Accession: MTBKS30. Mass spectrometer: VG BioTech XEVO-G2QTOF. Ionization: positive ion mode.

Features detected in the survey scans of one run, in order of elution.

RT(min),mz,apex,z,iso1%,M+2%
0.09,182.986,4.3e2,-,-,-
0.12,186.956,8.6e2,-,-,-
0.12,118.943,5.7e2,-,-,-
0.14,182.984,5.6e2,-,-,-
0.22,118.942,4.8e2,-,-,-
0.23,143.959,4.8e2,1,17,-
0.29,182.984,5.2e2,-,-,-
0.31,128.950,7.7e2,-,-,-
0.32,163.940,4.4e2,-,-,-
0.38,186.955,7.6e2,1,14,5
0.40,118.943,4.4e2,-,-,-
0.44,182.985,4.7e2,-,-,-
0.53,113.963,4.7e2,-,-,-
0.56,182.985,4.5e2,-,-,-
0.60,186.956,8.0e2,-,-,-
0.61,163.938,4.7e2,-,-,-
0.63,163.941,4.4e2,-,-,-
0.66,182.987,4.3e2,-,-,-
0.68,130.968,7.8e2,-,-,-
0.69,163.938,4.3e2,-,-,-
0.69,118.943,4.2e2,-,-,-
0.70,152.035,4.3e2,-,-,-
0.71,73.530,4.2e2,-,-,-
0.72,287.964,4.6e2,-,-,-
0.72,68.980,6.9e2,-,-,-
0.72,612.886,5.7e2,-,-,-
0.73,87.993,8.6e2,-,-,-
0.73,134.995,8.0e2,-,-,-
0.73,271.945,5.8e2,-,-,-
0.73,452.911,5.3e2,-,-,-
0.73,243.000,7.7e2,-,-,-
0.73,298.942,7.2e2,-,-,-
0.73,496.915,5.5e2,-,-,-
0.73,216.952,4.9e2,-,-,-
0.73,185.961,7.4e2,-,-,-
0.73,643.873,6.0e2,-,-,-
0.73,470.905,5.0e2,-,-,-
0.73,423.957,4.9e2,1,37,61
0.73,614.894,4.8e2,-,-,-
0.74,643.889,8.9e2,-,-,-
